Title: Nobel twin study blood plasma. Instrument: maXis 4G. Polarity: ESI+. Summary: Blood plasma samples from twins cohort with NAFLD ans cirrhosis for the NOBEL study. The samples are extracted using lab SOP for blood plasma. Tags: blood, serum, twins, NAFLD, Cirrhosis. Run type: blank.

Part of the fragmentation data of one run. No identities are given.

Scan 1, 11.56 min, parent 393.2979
|| ProductMz || height ||
|| 393.2964 || 100 ||
|| 391.1706 || 15 ||
|| 368.2874 || 11 ||
|| 308.0009 || 11 ||
|| 303.2317 || 9 ||
|| 264.2679 || 19 ||
|| 189.1108 || 9 ||
|| 184.0716 || 46 ||
|| 182.9574 || 10 ||
|| 162.9995 || 11 ||
|| 157.0212 || 14 ||
|| 136.9643 || 14 ||
|| 123.0414 || 17 ||
|| 121.1038 || 9 ||

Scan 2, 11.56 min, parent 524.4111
|| ProductMz || height ||
|| 522.3937 || 13 ||
|| 522.3130 || 38 ||
|| 521.3050 || 100 ||
|| 367.9428 || 12 ||
|| 366.7681 || 12 ||
|| 364.9441 || 14 ||
|| 331.3073 || 16 ||
|| 309.1553 || 13 ||
|| 263.0798 || 13 ||
|| 203.0140 || 12 ||
|| 197.0611 || 15 ||
|| 179.0674 || 12 ||
|| 163.0675 || 13 ||
|| 131.0936 || 12 ||

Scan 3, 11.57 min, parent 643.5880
|| ProductMz || height ||
|| 643.5866 || 100 ||
|| 626.9438 || 11 ||
|| 626.4269 || 10 ||
|| 444.2341 || 9 ||
|| 391.3000 || 23 ||
|| 373.3046 || 9 ||
|| 361.3155 || 10 ||
|| 181.0856 || 8 ||
|| 171.0150 || 38 ||
|| 155.0180 || 15 ||
|| 153.0043 || 13 ||
|| 138.0016 || 9 ||
|| 137.0075 || 27 ||
|| 125.0476 || 10 ||

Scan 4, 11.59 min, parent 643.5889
|| ProductMz || height ||
|| 643.5854 || 100 ||
|| 641.3486 || 11 ||
|| 641.3188 || 11 ||
|| 391.2956 || 13 ||
|| 329.1482 || 11 ||
|| 257.0366 || 11 ||
|| 237.1180 || 13 ||
|| 213.0766 || 11 ||
|| 173.0134 || 14 ||
|| 171.0152 || 40 ||
|| 155.1004 || 11 ||
|| 153.0056 || 26 ||
|| 137.0091 || 63 ||
|| 121.0147 || 20 ||

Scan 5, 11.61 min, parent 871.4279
|| ProductMz || height ||
|| 871.4169 || 38 ||
|| 868.5551 || 25 ||
|| 590.9683 || 16 ||
|| 518.6997 || 24 ||
|| 363.0779 || 15 ||
|| 279.1167 || 16 ||
|| 269.0276 || 21 ||
|| 233.2117 || 17 ||
|| 229.0195 || 15 ||
|| 225.0396 || 20 ||
|| 207.0318 || 18 ||
|| 184.0751 || 100 ||
|| 175.0770 || 17 ||
|| 123.0423 || 32 ||

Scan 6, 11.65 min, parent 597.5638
|| ProductMz || height ||
|| 597.5621 || 100 ||
|| 595.2475 || 14 ||
|| 507.3558 || 18 ||
|| 458.2177 || 14 ||
|| 445.8243 || 14 ||
|| 445.3207 || 12 ||
|| 435.3036 || 17 ||
|| 401.9852 || 12 ||
|| 394.2209 || 12 ||
|| 284.9204 || 13 ||
|| 184.0737 || 27 ||
|| 177.1232 || 16 ||
|| 149.0618 || 13 ||
|| 135.1177 || 14 ||

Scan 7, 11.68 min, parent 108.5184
|| ProductMz || height ||
|| 106.0172 || 12 ||
|| 98.0136 || 100 ||
|| 97.0111 || 49 ||
|| 96.0107 || 8 ||
|| 94.0136 || 13 ||
|| 88.0052 || 16 ||
|| 87.0046 || 15 ||
|| 85.0055 || 4 ||
|| 80.9418 || 36 ||
|| 79.0009 || 12 ||

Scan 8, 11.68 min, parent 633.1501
|| ProductMz || height ||
|| 633.1484 || 100 ||
|| 631.3408 || 18 ||
|| 451.8518 || 12 ||
|| 379.2224 || 12 ||
|| 360.1912 || 14 ||
|| 357.0673 || 15 ||
|| 284.0472 || 11 ||
|| 281.9390 || 12 ||
|| 230.0100 || 12 ||
|| 225.0618 || 15 ||
|| 184.0746 || 14 ||
|| 113.0593 || 19 ||
|| 101.0602 || 11 ||
|| 96.0200 || 12 ||

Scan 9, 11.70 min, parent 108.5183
|| ProductMz || height ||
|| 106.1268 || 10 ||
|| 106.0188 || 16 ||
|| 105.9990 || 4 ||
|| 98.0144 || 100 ||
|| 97.0098 || 36 ||
|| 94.0126 || 10 ||
|| 90.9367 || 12 ||
|| 88.0030 || 21 ||
|| 87.0069 || 8 ||
|| 80.9406 || 10 ||
|| 79.0013 || 12 ||
|| 77.9996 || 10 ||

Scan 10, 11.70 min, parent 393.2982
|| ProductMz || height ||
|| 393.2962 || 100 ||
|| 391.1992 || 17 ||
|| 368.2827 || 15 ||
|| 359.7757 || 12 ||
|| 353.2791 || 24 ||
|| 285.0776 || 12 ||
|| 209.0829 || 16 ||
|| 186.9820 || 18 ||
|| 184.0718 || 41 ||
|| 183.1032 || 13 ||
|| 149.0198 || 20 ||
|| 125.0993 || 14 ||
|| 97.0651 || 12 ||
|| 95.0873 || 11 ||

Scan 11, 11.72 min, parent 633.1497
|| ProductMz || height ||
|| 633.1544 || 100 ||
|| 373.1031 || 4 ||
|| 372.1154 || 9 ||
|| 371.1034 || 3 ||
|| 357.0710 || 7 ||
|| 355.0661 || 4 ||
|| 301.0596 || 5 ||
|| 300.0622 || 6 ||
|| 299.0695 || 5 ||
|| 268.9957 || 4 ||
|| 265.0148 || 5 ||
|| 227.0385 || 4 ||
|| 223.0655 || 3 ||
|| 97.1028 || 3 ||

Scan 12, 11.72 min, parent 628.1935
|| ProductMz || height ||
|| 445.1240 || 27 ||
|| 429.0889 || 20 ||
|| 373.0959 || 59 ||
|| 372.1025 || 57 ||
|| 371.1018 || 100 ||
|| 357.0681 || 27 ||
|| 356.0729 || 25 ||
|| 355.0672 || 61 ||
|| 299.0624 || 47 ||
|| 297.0828 || 33 ||
|| 285.0084 || 56 ||
|| 267.0008 || 38 ||
|| 225.0436 || 66 ||
|| 223.0642 || 73 ||

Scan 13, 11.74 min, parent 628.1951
|| ProductMz || height ||
|| 429.0851 || 15 ||
|| 373.1019 || 28 ||
|| 372.1036 || 37 ||
|| 371.1024 || 100 ||
|| 356.0679 || 39 ||
|| 355.0677 || 51 ||
|| 299.0622 || 59 ||
|| 285.0107 || 36 ||
|| 282.0521 || 19 ||
|| 281.0500 || 17 ||
|| 267.0008 || 25 ||
|| 225.0466 || 19 ||
|| 223.0649 || 66 ||
|| 207.0336 || 25 ||

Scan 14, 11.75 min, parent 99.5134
|| ProductMz || height ||
|| 97.9992 || 11 ||
|| 97.0109 || 100 ||
|| 89.0017 || 13 ||
|| 88.0061 || 61 ||
|| 87.0033 || 10 ||
|| 83.9967 || 11 ||
|| 79.0011 || 20 ||

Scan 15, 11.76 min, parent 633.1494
|| ProductMz || height ||
|| 633.1509 || 100 ||
|| 631.5202 || 6 ||
|| 631.4573 || 5 ||
|| 631.3289 || 7 ||
|| 446.1227 || 5 ||
|| 359.0281 || 4 ||
|| 357.0725 || 8 ||
|| 325.1258 || 4 ||
|| 299.0624 || 4 ||
|| 286.0114 || 5 ||
|| 227.0559 || 4 ||
|| 225.0590 || 8 ||
|| 194.0886 || 5 ||
|| 136.1195 || 4 ||

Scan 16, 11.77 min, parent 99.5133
|| ProductMz || height ||
|| 98.0129 || 11 ||
|| 97.0107 || 100 ||
|| 89.0035 || 14 ||
|| 88.0060 || 65 ||
|| 87.0073 || 15 ||
|| 83.9950 || 15 ||
|| 80.9957 || 16 ||
|| 78.9979 || 4 ||
|| 76.9357 || 11 ||

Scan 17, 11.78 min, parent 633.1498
|| ProductMz || height ||
|| 633.1463 || 100 ||
|| 631.4481 || 14 ||
|| 631.3357 || 14 ||
|| 577.2227 || 10 ||
|| 496.4156 || 12 ||
|| 486.2674 || 10 ||
|| 431.2869 || 10 ||
|| 374.1018 || 11 ||
|| 285.1330 || 11 ||
|| 225.0466 || 12 ||
|| 213.0056 || 10 ||
|| 207.1023 || 11 ||
|| 123.0821 || 9 ||
|| 123.0404 || 9 ||

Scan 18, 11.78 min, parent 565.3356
|| ProductMz || height ||
|| 565.3353 || 100 ||
|| 563.2409 || 8 ||
|| 525.4125 || 7 ||
|| 524.4138 || 10 ||
|| 391.2453 || 8 ||
|| 389.7820 || 8 ||
|| 351.1404 || 8 ||
|| 327.8705 || 7 ||
|| 282.2812 || 9 ||
|| 253.1576 || 8 ||
|| 215.8923 || 7 ||
|| 209.0840 || 8 ||
|| 125.0982 || 7 ||
|| 123.0417 || 18 ||

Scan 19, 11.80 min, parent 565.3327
|| ProductMz || height ||
|| 565.3396 || 100 ||
|| 548.8390 || 10 ||
|| 525.4008 || 16 ||
|| 518.9583 || 10 ||
|| 449.7637 || 9 ||
|| 422.7791 || 10 ||
|| 345.1359 || 8 ||
|| 286.7939 || 8 ||
|| 274.8678 || 8 ||
|| 274.8077 || 8 ||
|| 265.1262 || 9 ||
|| 213.1041 || 9 ||
|| 137.0560 || 9 ||
|| 133.1033 || 9 ||

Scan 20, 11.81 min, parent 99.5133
|| ProductMz || height ||
|| 98.0055 || 22 ||
|| 97.0107 || 100 ||
|| 89.0042 || 30 ||
|| 88.0053 || 54 ||
|| 87.0049 || 14 ||
|| 79.0013 || 14 ||
|| 76.9343 || 6 ||
|| 75.9355 || 10 ||

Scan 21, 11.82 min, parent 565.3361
|| ProductMz || height ||
|| 565.3365 || 100 ||
|| 563.2329 || 10 ||
|| 550.3551 || 12 ||
|| 546.9491 || 10 ||
|| 501.0361 || 10 ||
|| 486.2625 || 13 ||
|| 420.2753 || 9 ||
|| 347.2518 || 10 ||
|| 282.2566 || 9 ||
|| 271.1129 || 12 ||
|| 257.0972 || 9 ||
|| 184.0680 || 9 ||
|| 133.0868 || 11 ||
|| 81.0309 || 12 ||

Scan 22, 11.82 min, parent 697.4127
|| ProductMz || height ||
|| 697.4118 || 100 ||
|| 695.3854 || 8 ||
|| 694.6359 || 7 ||
|| 675.2837 || 6 ||
|| 329.9800 || 6 ||
|| 299.1028 || 6 ||
|| 279.2766 || 8 ||
|| 249.1129 || 7 ||
|| 237.1135 || 6 ||
|| 228.0977 || 6 ||
|| 184.0746 || 10 ||
|| 183.0584 || 6 ||
|| 153.0081 || 7 ||
|| 75.9687 || 7 ||

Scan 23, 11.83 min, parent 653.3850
|| ProductMz || height ||
|| 653.3848 || 100 ||
|| 624.3682 || 5 ||
|| 594.3232 || 6 ||
|| 592.6691 || 5 ||
|| 572.3788 || 5 ||
|| 483.2155 || 7 ||
|| 425.2007 || 5 ||
|| 341.3045 || 5 ||
|| 325.2592 || 5 ||
|| 319.9632 || 5 ||
|| 305.1370 || 5 ||
|| 280.9692 || 5 ||
|| 190.1406 || 5 ||
|| 107.0835 || 5 ||

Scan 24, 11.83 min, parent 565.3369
|| ProductMz || height ||
|| 565.3328 || 100 ||
|| 337.1234 || 14 ||
|| 311.3118 || 13 ||
|| 282.1069 || 13 ||
|| 276.1981 || 16 ||
|| 269.1045 || 14 ||
|| 252.0285 || 12 ||
|| 239.1197 || 12 ||
|| 170.0702 || 13 ||
|| 155.0302 || 11 ||
|| 133.1030 || 14 ||
|| 124.0478 || 12 ||
|| 122.0772 || 13 ||
|| 100.9568 || 14 ||

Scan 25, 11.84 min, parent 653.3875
|| ProductMz || height ||
|| 653.3914 || 100 ||
|| 651.3869 || 7 ||
|| 553.2708 || 7 ||
|| 481.8851 || 7 ||
|| 440.1957 || 8 ||
|| 431.1859 || 7 ||
|| 409.1961 || 8 ||
|| 336.9859 || 8 ||
|| 295.1201 || 8 ||
|| 262.9930 || 8 ||
|| 209.0721 || 8 ||
|| 194.9617 || 8 ||
|| 123.0813 || 7 ||
|| 123.0404 || 7 ||

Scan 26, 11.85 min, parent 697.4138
|| ProductMz || height ||
|| 697.4170 || 100 ||
|| 694.6102 || 20 ||
|| 693.6131 || 12 ||
|| 611.8654 || 10 ||
|| 439.3160 || 13 ||
|| 383.2752 || 12 ||
|| 376.3941 || 11 ||
|| 355.0632 || 10 ||
|| 281.0433 || 10 ||
|| 248.8690 || 10 ||
|| 239.0396 || 14 ||
|| 190.9455 || 10 ||
|| 183.1195 || 10 ||
|| 181.0850 || 18 ||

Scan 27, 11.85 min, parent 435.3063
|| ProductMz || height ||
|| 433.3043 || 50 ||
|| 433.2528 || 100 ||
|| 426.8133 || 28 ||
|| 426.3016 || 22 ||
|| 324.1016 || 18 ||
|| 304.0027 || 16 ||
|| 280.1122 || 17 ||
|| 250.0163 || 16 ||
|| 221.2296 || 17 ||
|| 220.2137 || 19 ||
|| 209.0854 || 20 ||
|| 184.0766 || 83 ||
|| 178.9759 || 19 ||
|| 142.9632 || 17 ||

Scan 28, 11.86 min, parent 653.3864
|| ProductMz || height ||
|| 653.3834 || 100 ||
|| 541.2768 || 8 ||
|| 493.3518 || 9 ||
|| 481.9736 || 8 ||
|| 403.1961 || 7 ||
|| 328.0924 || 7 ||
|| 283.0716 || 8 ||
|| 279.2195 || 8 ||
|| 271.1495 || 7 ||
|| 264.2648 || 8 ||
|| 243.0885 || 8 ||
|| 171.0184 || 9 ||
|| 142.0956 || 8 ||
|| 141.0514 || 7 ||

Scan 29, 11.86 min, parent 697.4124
|| ProductMz || height ||
|| 697.4138 || 100 ||
|| 693.6335 || 7 ||
|| 693.4793 || 6 ||
|| 677.5930 || 7 ||
|| 675.5959 || 7 ||
|| 511.2185 || 6 ||
|| 307.1460 || 6 ||
|| 299.0634 || 8 ||
|| 273.9787 || 6 ||
|| 228.8945 || 7 ||
|| 184.0752 || 6 ||
|| 179.1082 || 7 ||
|| 149.0651 || 7 ||
|| 87.0563 || 7 ||

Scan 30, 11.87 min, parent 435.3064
|| ProductMz || height ||
|| 435.3036 || 32 ||
|| 433.3720 || 13 ||
|| 433.2564 || 100 ||
|| 423.7964 || 12 ||
|| 333.0836 || 11 ||
|| 303.0779 || 10 ||
|| 266.8075 || 13 ||
|| 252.1174 || 10 ||
|| 239.0816 || 11 ||
|| 221.0857 || 13 ||
|| 206.1911 || 14 ||
|| 184.0717 || 30 ||
|| 180.9805 || 15 ||
|| 117.0938 || 14 ||

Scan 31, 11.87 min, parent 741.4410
|| ProductMz || height ||
|| 741.4429 || 100 ||
|| 711.3086 || 12 ||
|| 604.5548 || 20 ||
|| 603.5275 || 28 ||
|| 567.3031 || 10 ||
|| 565.9407 || 9 ||
|| 494.8319 || 13 ||
|| 363.0976 || 12 ||
|| 349.9480 || 13 ||
|| 336.7878 || 10 ||
|| 168.9940 || 10 ||
|| 167.0123 || 9 ||
|| 106.0624 || 9 ||
|| 81.0677 || 12 ||

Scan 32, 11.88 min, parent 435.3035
|| ProductMz || height ||
|| 435.3065 || 58 ||
|| 433.2556 || 100 ||
|| 349.1873 || 21 ||
|| 213.0016 || 23 ||
|| 208.0687 || 19 ||
|| 205.0055 || 19 ||
|| 184.0755 || 60 ||
|| 181.0537 || 24 ||
|| 179.0068 || 19 ||
|| 165.0186 || 19 ||
|| 158.9917 || 19 ||
|| 157.0476 || 19 ||
|| 101.0597 || 19 ||
|| 92.0614 || 17 ||

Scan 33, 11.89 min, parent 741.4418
|| ProductMz || height ||
|| 741.4410 || 100 ||
|| 698.5212 || 9 ||
|| 636.7678 || 8 ||
|| 603.6370 || 8 ||
|| 603.5375 || 21 ||
|| 471.3354 || 10 ||
|| 432.7990 || 9 ||
|| 412.7008 || 11 ||
|| 330.0292 || 9 ||
|| 225.0425 || 10 ||
|| 220.0029 || 8 ||
|| 204.0887 || 13 ||
|| 184.0755 || 19 ||
|| 175.1502 || 9 ||

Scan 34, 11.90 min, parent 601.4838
|| ProductMz || height ||
|| 601.4868 || 100 ||
|| 586.3311 || 17 ||
|| 514.5185 || 27 ||
|| 483.3174 || 18 ||
|| 472.9644 || 24 ||
|| 353.7991 || 17 ||
|| 338.1447 || 17 ||
|| 316.1675 || 18 ||
|| 282.9250 || 17 ||
|| 213.0037 || 28 ||
|| 203.0698 || 24 ||
|| 197.0212 || 22 ||
|| 194.9961 || 21 ||
|| 110.0756 || 25 ||

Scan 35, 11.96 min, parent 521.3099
|| ProductMz || height ||
|| 521.3106 || 100 ||
|| 519.4280 || 9 ||
|| 507.4098 || 10 ||
|| 505.1840 || 11 ||
|| 492.2907 || 11 ||
|| 487.4489 || 11 ||
|| 463.2299 || 16 ||
|| 323.1905 || 9 ||
|| 280.0406 || 9 ||
|| 261.1512 || 11 ||
|| 207.1223 || 9 ||
|| 150.0322 || 10 ||
|| 123.0794 || 9 ||
|| 80.0249 || 10 ||

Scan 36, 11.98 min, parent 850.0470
|| ProductMz || height ||
|| 850.0529 || 25 ||
|| 808.9973 || 16 ||
|| 808.9677 || 11 ||
|| 808.0025 || 100 ||
|| 540.3393 || 6 ||
|| 372.1040 || 6 ||
|| 371.1151 || 8 ||
|| 354.1259 || 6 ||
|| 299.9277 || 8 ||
|| 251.9241 || 6 ||
|| 245.9377 || 8 ||
|| 228.9124 || 8 ||
|| 223.0641 || 9 ||
|| 184.0741 || 29 ||

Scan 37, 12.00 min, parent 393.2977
|| ProductMz || height ||
|| 393.2995 || 100 ||
|| 391.1420 || 15 ||
|| 385.3226 || 20 ||
|| 349.1769 || 14 ||
|| 336.9837 || 14 ||
|| 304.8818 || 15 ||
|| 242.0796 || 14 ||
|| 191.0734 || 14 ||
|| 184.0759 || 42 ||
|| 167.0367 || 39 ||
|| 149.0243 || 35 ||
|| 126.9640 || 15 ||
|| 118.9647 || 16 ||
|| 113.0717 || 14 ||

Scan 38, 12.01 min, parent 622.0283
|| ProductMz || height ||
|| 622.0283 || 100 ||
|| 558.0107 || 3 ||
|| 540.0053 || 11 ||
|| 477.9900 || 4 ||
|| 475.9853 || 3 ||
|| 457.9983 || 2 ||
|| 455.9931 || 3 ||
|| 393.9856 || 4 ||
|| 290.9289 || 4 ||
|| 252.9343 || 2 ||
|| 248.9179 || 3 ||
|| 246.9143 || 2 ||
|| 245.9367 || 5 ||
|| 229.9182 || 3 ||

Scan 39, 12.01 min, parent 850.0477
|| ProductMz || height ||
|| 850.0409 || 10 ||
|| 810.0364 || 9 ||
|| 809.0223 || 13 ||
|| 807.9992 || 100 ||
|| 675.9758 || 15 ||
|| 563.9731 || 8 ||
|| 524.9543 || 8 ||
|| 523.9599 || 7 ||
|| 391.9343 || 8 ||
|| 355.0871 || 11 ||
|| 281.0578 || 8 ||
|| 185.9512 || 7 ||
|| 184.0758 || 14 ||
|| 175.9877 || 9 ||

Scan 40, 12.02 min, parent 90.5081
|| ProductMz || height ||
|| 89.0024 || 88 ||
|| 88.0053 || 100 ||
|| 79.9969 || 18 ||
|| 79.0007 || 14 ||

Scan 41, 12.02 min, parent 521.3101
|| ProductMz || height ||
|| 521.3108 || 100 ||
|| 507.4242 || 10 ||
|| 376.0829 || 4 ||
|| 350.1969 || 6 ||
|| 347.2906 || 4 ||
|| 336.1937 || 5 ||
|| 306.9280 || 4 ||
|| 267.0888 || 4 ||
|| 258.9268 || 4 ||
|| 223.1257 || 6 ||
|| 135.0027 || 5 ||
|| 132.9701 || 5 ||
|| 124.0860 || 4 ||
|| 115.9679 || 6 ||

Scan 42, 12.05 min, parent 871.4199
|| ProductMz || height ||
|| 871.4213 || 100 ||
|| 869.5710 || 21 ||
|| 868.5598 || 17 ||
|| 734.6608 || 16 ||
|| 694.9777 || 17 ||
|| 611.3890 || 27 ||
|| 507.3715 || 17 ||
|| 497.3829 || 16 ||
|| 335.1577 || 21 ||
|| 303.2284 || 15 ||
|| 225.0454 || 23 ||
|| 202.0823 || 16 ||
|| 194.0160 || 15 ||
|| 184.0758 || 34 ||

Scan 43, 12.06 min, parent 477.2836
|| ProductMz || height ||
|| 477.2825 || 100 ||
|| 475.4153 || 8 ||
|| 385.0995 || 8 ||
|| 347.1445 || 9 ||
|| 233.0839 || 7 ||
|| 222.9883 || 7 ||
|| 185.0887 || 8 ||
|| 171.0271 || 11 ||
|| 137.0618 || 12 ||
|| 127.0305 || 8 ||
|| 125.1002 || 9 ||
|| 125.0380 || 9 ||
|| 124.9746 || 8 ||
|| 116.0521 || 10 ||

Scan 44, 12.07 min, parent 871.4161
|| ProductMz || height ||
|| 871.4111 || 100 ||
|| 868.6583 || 21 ||
|| 868.5709 || 18 ||
|| 297.1627 || 17 ||
|| 271.1185 || 17 ||
|| 252.9818 || 19 ||
|| 190.9098 || 16 ||
|| 184.0757 || 26 ||
|| 176.9884 || 17 ||
|| 140.0700 || 15 ||
|| 123.0420 || 18 ||
|| 89.0594 || 17 ||
|| 85.0660 || 17 ||
|| 82.9472 || 15 ||

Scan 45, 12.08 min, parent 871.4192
|| ProductMz || height ||
|| 871.4153 || 100 ||
|| 869.6393 || 37 ||
|| 867.5637 || 32 ||
|| 817.2675 || 29 ||
|| 724.6956 || 27 ||
|| 612.3575 || 32 ||
|| 570.8124 || 31 ||
|| 398.0746 || 27 ||
|| 372.1088 || 35 ||
|| 284.8145 || 31 ||
|| 184.0720 || 93 ||
|| 174.9859 || 30 ||
|| 140.0691 || 54 ||
|| 124.9992 || 30 ||

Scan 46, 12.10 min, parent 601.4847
|| ProductMz || height ||
|| 601.4835 || 100 ||
|| 553.7457 || 12 ||
|| 514.6715 || 13 ||
|| 439.7963 || 15 ||
|| 373.3631 || 18 ||
|| 341.1597 || 15 ||
|| 268.1313 || 13 ||
|| 223.0374 || 14 ||
|| 216.9655 || 14 ||
|| 210.9916 || 27 ||
|| 199.0064 || 22 ||
|| 197.0112 || 13 ||
|| 195.0049 || 12 ||
|| 184.0731 || 37 ||

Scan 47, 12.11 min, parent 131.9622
|| ProductMz || height ||
|| 131.9617 || 29 ||
|| 123.9684 || 8 ||
|| 122.9697 || 6 ||
|| 121.9674 || 100 ||
|| 116.9729 || 8 ||
|| 115.9646 || 12 ||
|| 111.0244 || 15 ||
|| 107.0144 || 10 ||
|| 103.9561 || 9 ||
|| 98.9612 || 6 ||
|| 98.0070 || 9 ||
|| 97.0103 || 46 ||
|| 89.9083 || 10 ||
|| 88.0057 || 22 ||

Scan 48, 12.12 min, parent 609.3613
|| ProductMz || height ||
|| 609.3615 || 100 ||
|| 374.0726 || 6 ||
|| 372.0982 || 8 ||
|| 367.1321 || 6 ||
|| 314.8932 || 8 ||
|| 311.3015 || 6 ||
|| 302.0847 || 6 ||
|| 283.2841 || 5 ||
|| 272.1487 || 5 ||
|| 266.1435 || 5 ||
|| 227.0464 || 7 ||
|| 201.1033 || 7 ||
|| 177.1131 || 6 ||
|| 143.0981 || 5 ||

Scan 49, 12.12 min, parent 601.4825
|| ProductMz || height ||
|| 601.4882 || 100 ||
|| 350.9699 || 16 ||
|| 265.0968 || 12 ||
|| 230.9848 || 15 ||
|| 213.0128 || 22 ||
|| 209.1091 || 17 ||
|| 200.9886 || 22 ||
|| 198.9865 || 26 ||
|| 197.0886 || 15 ||
|| 194.9969 || 38 ||
|| 180.9821 || 13 ||
|| 180.0027 || 13 ||
|| 178.9963 || 13 ||
|| 166.0633 || 12 ||

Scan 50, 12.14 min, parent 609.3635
|| ProductMz || height ||
|| 609.3600 || 100 ||
|| 607.3476 || 7 ||
|| 606.4981 || 8 ||
|| 606.4236 || 8 ||
|| 378.7596 || 5 ||
|| 359.1635 || 5 ||
|| 355.0753 || 10 ||
|| 325.3159 || 5 ||
|| 286.0092 || 5 ||
|| 271.1525 || 7 ||
|| 211.1167 || 5 ||
|| 122.1077 || 10 ||
|| 112.9107 || 6 ||
|| 104.1112 || 7 ||

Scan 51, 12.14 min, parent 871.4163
|| ProductMz || height ||
|| 871.4204 || 100 ||
|| 862.4473 || 18 ||
|| 692.3719 || 22 ||
|| 630.3792 || 18 ||
|| 622.9114 || 18 ||
|| 497.1311 || 19 ||
|| 380.9843 || 19 ||
|| 338.1969 || 19 ||
|| 295.1645 || 20 ||
|| 294.9292 || 25 ||
|| 185.0762 || 20 ||
|| 184.0736 || 64 ||
|| 141.0726 || 17 ||
|| 123.0400 || 28 ||

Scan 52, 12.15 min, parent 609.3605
|| ProductMz || height ||
|| 609.3638 || 100 ||
|| 593.3257 || 4 ||
|| 564.6010 || 4 ||
|| 542.8627 || 4 ||
|| 509.3221 || 4 ||
|| 491.1431 || 4 ||
|| 438.3082 || 4 ||
|| 399.2832 || 3 ||
|| 395.2393 || 5 ||
|| 369.1519 || 4 ||
|| 355.0693 || 8 ||
|| 273.2743 || 5 ||
|| 271.1100 || 4 ||
|| 171.0171 || 4 ||

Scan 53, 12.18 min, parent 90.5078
|| ProductMz || height ||
|| 88.5072 || 36 ||
|| 88.0236 || 14 ||
|| 88.0058 || 100 ||
|| 80.4991 || 13 ||
|| 78.9992 || 48 ||

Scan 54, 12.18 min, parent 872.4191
|| ProductMz || height ||
|| 872.4240 || 100 ||
|| 870.5956 || 22 ||
|| 431.1098 || 17 ||
|| 367.1355 || 16 ||
|| 351.2698 || 19 ||
|| 273.8782 || 18 ||
|| 269.1411 || 28 ||
|| 263.0284 || 15 ||
|| 257.0565 || 15 ||
|| 208.0327 || 17 ||
|| 184.0733 || 46 ||
|| 163.1120 || 15 ||
|| 124.9801 || 16 ||
|| 113.0653 || 19 ||

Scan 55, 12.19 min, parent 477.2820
|| ProductMz || height ||
|| 477.2856 || 100 ||
|| 446.3065 || 8 ||
|| 435.8372 || 20 ||
|| 364.1848 || 9 ||
|| 364.1077 || 8 ||
|| 319.2592 || 8 ||
|| 317.1335 || 7 ||
|| 283.1224 || 8 ||
|| 233.1157 || 8 ||
|| 227.0367 || 13 ||
|| 217.0582 || 8 ||
|| 109.0711 || 8 ||
|| 81.0703 || 8 ||
|| 80.9499 || 8 ||

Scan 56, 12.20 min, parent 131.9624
|| ProductMz || height ||
|| 131.9606 || 40 ||
|| 121.9663 || 100 ||
|| 117.9350 || 5 ||
|| 116.9724 || 9 ||
|| 110.0219 || 10 ||
|| 109.0193 || 22 ||
|| 107.0155 || 5 ||
|| 106.0175 || 12 ||
|| 98.0072 || 11 ||
|| 97.1362 || 5 ||
|| 97.0110 || 18 ||
|| 90.0026 || 6 ||
|| 89.0011 || 6 ||
|| 88.0052 || 18 ||

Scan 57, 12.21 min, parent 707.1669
|| ProductMz || height ||
|| 707.1718 || 100 ||
|| 705.4873 || 13 ||
|| 704.5833 || 21 ||
|| 703.5423 || 14 ||
|| 703.4546 || 19 ||
|| 622.0193 || 21 ||
|| 579.9805 || 21 ||
|| 403.1981 || 13 ||
|| 391.1975 || 15 ||
|| 307.2619 || 14 ||
|| 197.0081 || 13 ||
|| 189.0236 || 14 ||
|| 147.1184 || 15 ||
|| 91.0582 || 15 ||

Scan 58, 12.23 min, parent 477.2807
|| ProductMz || height ||
|| 477.2834 || 100 ||
|| 475.3991 || 11 ||
|| 432.8109 || 8 ||
|| 406.8682 || 9 ||
|| 363.1750 || 12 ||
|| 362.1919 || 7 ||
|| 353.6852 || 7 ||
|| 327.0348 || 8 ||
|| 317.9286 || 10 ||
|| 305.1087 || 7 ||
|| 223.1279 || 8 ||
|| 171.0184 || 7 ||
|| 124.0859 || 7 ||
|| 80.9477 || 14 ||

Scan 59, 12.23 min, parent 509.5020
|| ProductMz || height ||
|| 509.5074 || 79 ||
|| 507.2355 || 17 ||
|| 375.8507 || 17 ||
|| 282.2771 || 100 ||
|| 281.2997 || 30 ||
|| 271.2751 || 30 ||
|| 255.2524 || 39 ||
|| 254.2478 || 94 ||
|| 253.2722 || 16 ||
|| 225.2350 || 20 ||
|| 195.0997 || 19 ||
|| 193.0867 || 21 ||
|| 121.1030 || 21 ||
|| 113.0562 || 17 ||

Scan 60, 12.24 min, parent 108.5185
|| ProductMz || height ||
|| 106.0179 || 49 ||
|| 102.9712 || 31 ||
|| 98.0193 || 100 ||
|| 97.0146 || 15 ||
|| 96.0099 || 54 ||
|| 93.0044 || 44 ||
|| 88.0057 || 39 ||
|| 86.0106 || 39 ||
|| 81.0692 || 19 ||

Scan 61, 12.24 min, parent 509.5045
|| ProductMz || height ||
|| 509.5087 || 100 ||
|| 379.2259 || 13 ||
|| 299.3138 || 10 ||
|| 283.2786 || 12 ||
|| 282.2771 || 78 ||
|| 281.2942 || 17 ||
|| 275.1615 || 10 ||
|| 254.2498 || 63 ||
|| 253.2544 || 9 ||
|| 239.0978 || 9 ||
|| 226.2164 || 25 ||
|| 218.0178 || 10 ||
|| 199.0374 || 9 ||
|| 85.1028 || 10 ||

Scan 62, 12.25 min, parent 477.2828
|| ProductMz || height ||
|| 477.2825 || 100 ||
|| 475.4087 || 24 ||
|| 475.2046 || 8 ||
|| 433.2972 || 7 ||
|| 419.2230 || 9 ||
|| 414.1383 || 8 ||
|| 412.2633 || 7 ||
|| 381.1723 || 9 ||
|| 363.1694 || 10 ||
|| 361.3108 || 10 ||
|| 329.6924 || 9 ||
|| 167.0707 || 7 ||
|| 121.0159 || 7 ||
|| 87.0534 || 7 ||

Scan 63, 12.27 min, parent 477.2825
|| ProductMz || height ||
|| 477.2812 || 100 ||
|| 455.3699 || 8 ||
|| 446.3200 || 10 ||
|| 429.2296 || 9 ||
|| 391.2471 || 9 ||
|| 293.1327 || 12 ||
|| 275.1280 || 9 ||
|| 224.0693 || 8 ||
|| 185.0683 || 8 ||
|| 173.0168 || 9 ||
|| 171.0274 || 9 ||
|| 159.9919 || 10 ||
|| 137.0088 || 8 ||
|| 97.0654 || 8 ||

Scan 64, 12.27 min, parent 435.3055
|| ProductMz || height ||
|| 435.3042 || 95 ||
|| 433.2596 || 100 ||
|| 427.2932 || 15 ||
|| 341.8352 || 17 ||
|| 249.0777 || 16 ||
|| 247.0147 || 23 ||
|| 218.9937 || 15 ||
|| 215.0214 || 16 ||
|| 214.0018 || 14 ||
|| 197.0113 || 27 ||
|| 195.0021 || 15 ||
|| 184.0750 || 28 ||
|| 184.0535 || 16 ||
|| 180.9905 || 14 ||

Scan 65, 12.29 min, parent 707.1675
|| ProductMz || height ||
|| 707.1695 || 100 ||
|| 705.4915 || 15 ||
|| 616.2611 || 14 ||
|| 579.9802 || 19 ||
|| 563.4075 || 14 ||
|| 491.6578 || 15 ||
|| 455.2238 || 15 ||
|| 297.0866 || 16 ||
|| 277.1543 || 18 ||
|| 226.0633 || 14 ||
|| 165.9978 || 16 ||
|| 149.0433 || 14 ||
|| 141.0902 || 17 ||
|| 97.0634 || 20 ||

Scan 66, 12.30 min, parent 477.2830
|| ProductMz || height ||
|| 477.2834 || 100 ||
|| 475.3833 || 7 ||
|| 475.3153 || 7 ||
|| 475.2195 || 6 ||
|| 443.4670 || 7 ||
|| 392.3194 || 10 ||
|| 302.8326 || 5 ||
|| 277.1401 || 5 ||
|| 251.1312 || 5 ||
|| 251.0467 || 7 ||
|| 183.0595 || 6 ||
|| 155.0194 || 8 ||
|| 153.1674 || 6 ||
|| 133.0900 || 6 ||

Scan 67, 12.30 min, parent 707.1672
|| ProductMz || height ||
|| 707.1721 || 100 ||
|| 704.6100 || 16 ||
|| 686.5749 || 20 ||
|| 645.3580 || 21 ||
|| 574.3062 || 14 ||
|| 470.6730 || 15 ||
|| 396.1870 || 15 ||
|| 365.3153 || 19 ||
|| 342.0625 || 14 ||
|| 297.7955 || 15 ||
|| 297.0866 || 14 ||
|| 279.9679 || 14 ||
|| 268.9956 || 15 ||
|| 227.0160 || 14 ||

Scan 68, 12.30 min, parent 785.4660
|| ProductMz || height ||
|| 785.4768 || 6 ||
|| 185.0791 || 5 ||
|| 184.0738 || 100 ||
|| 125.0024 || 12 ||
|| 86.0977 || 2 ||

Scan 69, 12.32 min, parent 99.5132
|| ProductMz || height ||
|| 98.0071 || 29 ||
|| 97.0104 || 100 ||
|| 91.0065 || 3 ||
|| 89.0021 || 14 ||
|| 88.0048 || 36 ||
|| 84.9964 || 3 ||
|| 84.9427 || 2 ||
|| 79.0011 || 8 ||

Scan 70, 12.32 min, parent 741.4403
|| ProductMz || height ||
|| 741.4391 || 100 ||
|| 717.0304 || 5 ||
|| 604.5341 || 5 ||
|| 603.5418 || 26 ||
|| 504.1034 || 5 ||
|| 433.2987 || 5 ||
|| 430.0843 || 4 ||
|| 359.0361 || 5 ||
|| 299.0584 || 6 ||
|| 281.0949 || 5 ||
|| 243.0824 || 4 ||
|| 191.1089 || 5 ||
|| 184.0751 || 13 ||
|| 179.0724 || 4 ||

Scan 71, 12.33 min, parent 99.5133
|| ProductMz || height ||
|| 98.0079 || 39 ||
|| 97.0111 || 100 ||
|| 92.9506 || 2 ||
|| 89.0036 || 15 ||
|| 88.0258 || 5 ||
|| 88.0051 || 48 ||
|| 83.9995 || 5 ||
|| 78.9996 || 15 ||

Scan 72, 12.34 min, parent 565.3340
|| ProductMz || height ||
|| 565.3343 || 100 ||
|| 562.8575 || 5 ||
|| 327.3302 || 4 ||
|| 311.3174 || 4 ||
|| 310.3139 || 7 ||
|| 282.2731 || 5 ||
|| 251.1326 || 3 ||
|| 228.0990 || 4 ||
|| 193.1196 || 4 ||
|| 180.2057 || 4 ||
|| 179.0717 || 4 ||
|| 154.9445 || 4 ||
|| 140.0460 || 4 ||
|| 111.0761 || 3 ||

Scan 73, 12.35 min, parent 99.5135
|| ProductMz || height ||
|| 98.0095 || 28 ||
|| 97.0105 || 100 ||
|| 96.0092 || 5 ||
|| 89.9515 || 4 ||
|| 88.0056 || 48 ||
|| 83.9999 || 9 ||
|| 79.9976 || 12 ||
|| 78.9999 || 40 ||

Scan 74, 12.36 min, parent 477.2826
|| ProductMz || height ||
|| 477.2822 || 100 ||
|| 475.3924 || 8 ||
|| 429.8220 || 7 ||
|| 374.9147 || 6 ||
|| 363.1780 || 7 ||
|| 345.1452 || 8 ||
|| 297.1986 || 9 ||
|| 209.0782 || 7 ||
|| 194.0927 || 6 ||
|| 181.1215 || 6 ||
|| 168.1436 || 8 ||
|| 155.0021 || 8 ||
|| 151.1514 || 11 ||
|| 124.0465 || 6 ||

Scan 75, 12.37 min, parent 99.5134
|| ProductMz || height ||
|| 98.0087 || 31 ||
|| 97.0110 || 100 ||
|| 93.0038 || 6 ||
|| 89.0030 || 23 ||
|| 88.0055 || 75 ||
|| 87.0042 || 5 ||
|| 84.9975 || 5 ||
|| 82.0689 || 4 ||
|| 79.0000 || 13 ||

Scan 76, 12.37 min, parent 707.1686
|| ProductMz || height ||
|| 707.1667 || 100 ||
|| 445.1234 || 3 ||
|| 431.0899 || 3 ||
|| 372.1013 || 3 ||
|| 371.1066 || 4 ||
|| 357.0684 || 3 ||
|| 356.0750 || 2 ||
|| 355.0716 || 3 ||
|| 300.0621 || 2 ||
|| 299.0624 || 2 ||
|| 285.0063 || 3 ||
|| 266.9986 || 3 ||
|| 225.0397 || 3 ||
|| 223.0653 || 3 ||

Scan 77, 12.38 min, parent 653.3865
|| ProductMz || height ||
|| 653.3873 || 100 ||
|| 634.6489 || 6 ||
|| 633.6398 || 19 ||
|| 632.6389 || 21 ||
|| 441.2455 || 4 ||
|| 312.1377 || 4 ||
|| 271.1451 || 4 ||
|| 265.2718 || 10 ||
|| 264.2693 || 29 ||
|| 252.2719 || 4 ||
|| 239.0069 || 5 ||
|| 223.0606 || 7 ||
|| 222.9870 || 4 ||
|| 153.0994 || 4 ||

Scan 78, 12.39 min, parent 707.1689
|| ProductMz || height ||
|| 707.1705 || 100 ||
|| 579.9813 || 4 ||
|| 447.1245 || 6 ||
|| 446.1159 || 4 ||
|| 431.0826 || 3 ||
|| 373.0975 || 4 ||
|| 371.0998 || 3 ||
|| 359.0296 || 4 ||
|| 357.0734 || 3 ||
|| 356.0673 || 4 ||
|| 355.0811 || 3 ||
|| 301.0659 || 3 ||
|| 281.0518 || 3 ||
|| 109.8686 || 3 ||

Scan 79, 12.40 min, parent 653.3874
|| ProductMz || height ||
|| 653.3869 || 100 ||
|| 633.6315 || 10 ||
|| 632.6312 || 23 ||
|| 616.6321 || 6 ||
|| 614.6182 || 6 ||
|| 570.6296 || 5 ||
|| 282.2786 || 4 ||
|| 265.2778 || 5 ||
|| 264.2687 || 54 ||
|| 261.1501 || 5 ||
|| 252.2676 || 8 ||
|| 225.0430 || 6 ||
|| 224.0806 || 7 ||
|| 190.8997 || 4 ||

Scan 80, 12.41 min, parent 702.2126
|| ProductMz || height ||
|| 699.4214 || 31 ||
|| 698.4145 || 45 ||
|| 445.1157 || 61 ||
|| 429.0876 || 31 ||
|| 372.1022 || 52 ||
|| 371.1039 || 100 ||
|| 356.0743 || 35 ||
|| 355.0679 || 37 ||
|| 299.0606 || 80 ||
|| 297.0800 || 41 ||
|| 267.0018 || 48 ||
|| 226.0431 || 29 ||
|| 225.0471 || 61 ||
|| 223.0686 || 49 ||

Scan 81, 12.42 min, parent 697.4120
|| ProductMz || height ||
|| 697.4141 || 100 ||
|| 694.6226 || 4 ||
|| 694.3915 || 5 ||
|| 371.1001 || 6 ||
|| 355.0685 || 11 ||
|| 285.0137 || 5 ||
|| 281.0529 || 5 ||
|| 249.1109 || 4 ||
|| 214.0841 || 4 ||
|| 207.0316 || 4 ||
|| 191.0021 || 4 ||
|| 151.0198 || 4 ||
|| 137.1345 || 5 ||
|| 128.0597 || 4 ||

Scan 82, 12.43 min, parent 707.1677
|| ProductMz || height ||
|| 707.1667 || 100 ||
|| 691.5951 || 15 ||
|| 495.6981 || 12 ||
|| 447.9729 || 19 ||
|| 374.1062 || 13 ||
|| 371.0995 || 28 ||
|| 357.0641 || 12 ||
|| 301.0563 || 9 ||
|| 270.9740 || 14 ||
|| 243.2176 || 10 ||
|| 223.0650 || 10 ||
|| 219.1049 || 9 ||
|| 209.0310 || 9 ||
|| 197.0129 || 9 ||

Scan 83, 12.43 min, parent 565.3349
|| ProductMz || height ||
|| 565.3369 || 100 ||
|| 462.7119 || 4 ||
|| 395.2123 || 4 ||
|| 391.2345 || 4 ||
|| 329.1554 || 4 ||
|| 328.1258 || 4 ||
|| 310.3091 || 5 ||
|| 309.3348 || 3 ||
|| 295.9231 || 4 ||
|| 282.2659 || 5 ||
|| 220.8805 || 4 ||
|| 159.0092 || 4 ||
|| 127.9815 || 4 ||
|| 112.0442 || 4 ||

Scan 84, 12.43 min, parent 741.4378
|| ProductMz || height ||
|| 741.4449 || 100 ||
|| 603.5367 || 25 ||
|| 503.1029 || 6 ||
|| 467.2106 || 7 ||
|| 433.3073 || 12 ||
|| 429.0873 || 7 ||
|| 299.0599 || 22 ||
|| 282.0494 || 7 ||
|| 253.1487 || 6 ||
|| 240.0942 || 7 ||
|| 221.0853 || 7 ||
|| 197.0619 || 6 ||
|| 196.0066 || 7 ||
|| 184.0757 || 15 ||

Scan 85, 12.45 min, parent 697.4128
|| ProductMz || height ||
|| 697.4133 || 100 ||
|| 695.6310 || 5 ||
|| 694.6125 || 12 ||
|| 487.6520 || 4 ||
|| 480.2799 || 4 ||
|| 445.1186 || 4 ||
|| 335.2131 || 4 ||
|| 297.0798 || 3 ||
|| 272.1562 || 4 ||
|| 263.1638 || 4 ||
|| 260.1304 || 4 ||
|| 222.8822 || 4 ||
|| 201.8592 || 4 ||
|| 171.0989 || 4 ||

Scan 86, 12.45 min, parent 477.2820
|| ProductMz || height ||
|| 477.2806 || 100 ||
|| 475.4033 || 34 ||
|| 446.7329 || 8 ||
|| 435.9681 || 8 ||
|| 379.4658 || 7 ||
|| 307.1114 || 8 ||
|| 283.0608 || 7 ||
|| 239.1492 || 7 ||
|| 221.0810 || 7 ||
|| 194.0740 || 7 ||
|| 184.0745 || 11 ||
|| 180.0066 || 8 ||
|| 171.0156 || 10 ||
|| 135.9735 || 7 ||

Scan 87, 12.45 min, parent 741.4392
|| ProductMz || height ||
|| 741.4418 || 100 ||
|| 739.4706 || 8 ||
|| 660.3688 || 8 ||
|| 603.5397 || 12 ||
|| 577.4402 || 7 ||
|| 434.3010 || 10 ||
|| 355.0761 || 7 ||
|| 352.1907 || 7 ||
|| 246.8665 || 7 ||
|| 225.0427 || 7 ||
|| 192.0091 || 8 ||
|| 161.1322 || 8 ||
|| 151.0443 || 10 ||
|| 91.0586 || 9 ||

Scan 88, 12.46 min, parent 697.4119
|| ProductMz || height ||
|| 697.4154 || 100 ||
|| 693.8651 || 5 ||
|| 693.6480 || 6 ||
|| 618.4186 || 4 ||
|| 470.9388 || 5 ||
|| 448.1084 || 5 ||
|| 427.1969 || 5 ||
|| 262.9866 || 4 ||
|| 225.0417 || 6 ||
|| 193.0834 || 4 ||
|| 163.0750 || 5 ||
|| 121.0326 || 4 ||
|| 99.0462 || 4 ||
|| 83.0861 || 4 ||

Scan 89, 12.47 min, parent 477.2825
|| ProductMz || height ||
|| 477.2781 || 100 ||
|| 475.4017 || 20 ||
|| 433.8144 || 6 ||
|| 431.8930 || 6 ||
|| 431.2711 || 5 ||
|| 404.3383 || 8 ||
|| 302.2326 || 5 ||
|| 267.1192 || 8 ||
|| 261.0155 || 6 ||
|| 177.0576 || 7 ||
|| 173.0118 || 6 ||
|| 153.0033 || 5 ||
|| 97.0653 || 7 ||
|| 87.0496 || 6 ||

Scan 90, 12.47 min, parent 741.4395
|| ProductMz || height ||
|| 741.4398 || 100 ||
|| 603.5299 || 16 ||
|| 433.2962 || 13 ||
|| 415.0390 || 7 ||
|| 395.1417 || 6 ||
|| 359.0465 || 9 ||
|| 315.1785 || 6 ||
|| 300.0572 || 6 ||
|| 299.0578 || 7 ||
|| 266.9983 || 7 ||
|| 264.2684 || 6 ||
|| 239.0905 || 9 ||
|| 184.0771 || 9 ||
|| 120.9680 || 5 ||

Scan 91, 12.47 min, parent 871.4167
|| ProductMz || height ||
|| 871.4157 || 100 ||
|| 866.2450 || 13 ||
|| 855.5088 || 14 ||
|| 816.8943 || 13 ||
|| 807.2096 || 13 ||
|| 610.3665 || 14 ||
|| 371.1081 || 12 ||
|| 356.0767 || 13 ||
|| 289.1178 || 15 ||
|| 286.0533 || 12 ||
|| 262.9468 || 12 ||
|| 185.0752 || 13 ||
|| 184.0749 || 52 ||
|| 167.0647 || 26 ||
